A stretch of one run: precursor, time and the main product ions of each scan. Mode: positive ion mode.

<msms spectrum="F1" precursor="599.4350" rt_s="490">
<peak_mz>319.1946 319.2331 320.1984 321.2260 337.2065 338.2096 339.2096 355.2131 356.2211 510.2957</peak_mz>
<h>28 2 5 2 100 20 4 22 3 2</h>
</msms>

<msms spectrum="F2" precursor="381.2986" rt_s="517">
<peak_mz>116.9848 143.0011 153.0204 157.0130 161.0109 167.0353 170.9976 171.0307 174.9922 176.9832 181.0518 185.0099 187.0061 189.0056 191.0007 199.0268 203.0241 205.0144</peak_mz>
<h>18 32 40 26 23 24 29 29 51 20 25 69 30 100 22 40 47 21</h>
</msms>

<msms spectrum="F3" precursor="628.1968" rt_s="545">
<peak_mz>167.0576 223.0668 224.0626 225.0439 267.0004 267.9975 281.0544 285.0096 286.0215 299.0632 301.0592 303.0266 355.0742 356.0688 359.0307 371.1124 373.0782 429.0901</peak_mz>
<h>19 100 16 26 30 13 20 64 15 92 13 16 93 31 29 19 21 18</h>
</msms>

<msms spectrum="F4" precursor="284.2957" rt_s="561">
<peak_mz>95.0897 134.0962 140.1378 159.0904 162.1037 172.0490 192.8774 210.8772 228.8957 233.9035 235.8887 238.8787 246.9053 249.9277 253.9112 256.8927 266.2889 284.2973</peak_mz>
<h>11 8 6 7 9 6 10 10 11 6 10 6 19 7 11 13 20 100</h>
</msms>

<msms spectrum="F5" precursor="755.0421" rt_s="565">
<peak_mz>81.0722 98.0672 175.1383 184.0744 233.1710 313.1964 361.2680 367.3206 389.2202 389.2529 390.2488 393.2981 447.3003 505.3459 563.3815 571.5272 694.5167 738.5010</peak_mz>
<h>5 5 7 100 5 8 6 8 5 9 7 6 12 8 8 6 6 7</h>
</msms>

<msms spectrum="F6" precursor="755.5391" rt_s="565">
<peak_mz>99.0856 115.0793 117.0973 125.0011 146.9832 157.1227 175.1324 184.0739 186.1235 363.2925 367.3265 389.2547 447.2941 505.3392 563.3765 564.3763 573.4705 679.4637</peak_mz>
<h>4 4 7 8 4 4 4 100 5 5 7 6 8 8 5 4 3 3</h>
</msms>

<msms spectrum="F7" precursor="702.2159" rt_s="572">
<peak_mz>184.0736 223.0642 224.0643 225.0459 281.0534 285.0100 286.0115 299.0622 300.0604 341.0172 355.0710 356.0712 357.0684 359.0309 360.0302 371.1021 373.0813 429.0889</peak_mz>
<h>51 45 14 22 15 30 15 71 12 13 100 35 18 43 15 24 19 15</h>
</msms>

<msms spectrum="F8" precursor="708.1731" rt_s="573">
<peak_mz>79.0678 167.0567 168.0603 204.0932 224.0635 225.0394 291.2293 299.0729 301.0637 357.0699 359.0639 361.0349 362.0304 365.1044 365.1308 388.1913 431.0975 708.1720</peak_mz>
<h>17 21 21 16 16 14 13 16 19 63 23 27 23 18 21 14 22 100</h>
</msms>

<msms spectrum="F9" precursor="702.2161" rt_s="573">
<peak_mz>167.0558 184.0734 223.0648 225.0431 281.0529 285.0086 299.0645 300.0663 341.0192 355.0712 356.0704 357.0654 359.0307 360.0341 371.1014 373.0854 429.0914 430.0875</peak_mz>
<h>18 71 46 28 12 24 58 15 18 100 23 15 61 10 15 11 18 10</h>
</msms>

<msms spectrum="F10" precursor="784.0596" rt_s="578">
<peak_mz>115.0763 117.0919 175.1350 184.0740 185.0859 389.2488 447.2980 505.3350 563.3748 782.5589</peak_mz>
<h>3 3 3 100 3 2 2 2 3 2</h>
</msms>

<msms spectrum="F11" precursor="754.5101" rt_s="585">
<peak_mz>115.0773 135.1202 155.0670 159.1431 175.1329 200.1234 203.1265 215.1703 261.1652 279.1810 359.2056 361.2824 417.2468 475.2942 533.3267 591.3779 592.3785 707.4616</peak_mz>
<h>48 26 28 30 50 27 37 28 27 33 46 38 100 28 74 43 27 52</h>
</msms>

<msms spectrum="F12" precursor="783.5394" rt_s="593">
<peak_mz>115.0866 117.0898 175.1326 184.0733 215.1634 341.1999 359.2065 399.2343 417.2446 475.2856 533.3292 591.3765 649.4192 650.4064 707.4521 708.4486 762.5337 765.5046</peak_mz>
<h>7 17 14 100 9 8 7 6 16 20 19 11 19 9 10 7 9 24</h>
</msms>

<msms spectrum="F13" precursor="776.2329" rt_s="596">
<peak_mz>167.0535 223.0656 225.0414 281.0547 285.0089 299.0633 300.0599 341.0237 355.0734 356.0743 357.0693 359.0298 360.0279 371.1066 372.1018 373.0818 429.0902 430.0898</peak_mz>
<h>12 24 14 10 20 50 11 7 100 19 19 42 16 13 13 20 19 11</h>
</msms>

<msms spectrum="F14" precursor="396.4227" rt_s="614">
<peak_mz>88.0801 116.1090 133.0877 134.0957 149.0608 157.0223 168.9740 171.0260 172.1741 206.1021 216.9832 256.2651 284.3044 287.0876 299.1333 354.1478 394.3614 396.4219</peak_mz>
<h>4 6 4 4 4 6 5 5 4 5 4 12 6 4 4 5 5 100</h>
</msms>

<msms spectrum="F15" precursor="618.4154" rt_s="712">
<peak_mz>121.1084 171.1228 205.1111 245.1996 247.2018 291.2296 291.9377 292.2328 331.9470 354.9410 414.9554 415.9727 457.9706 475.9415 477.9787 539.9976 558.0046</peak_mz>
<h>61 43 50 36 48 39 78 41 39 55 100 60 45 37 85 88 60</h>
</msms>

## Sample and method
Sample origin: Homo sapiens
Instrument: maXis
Method: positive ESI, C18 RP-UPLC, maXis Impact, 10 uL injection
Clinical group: healthy
Material: breast milk
Extract: methanol-water (4:1)
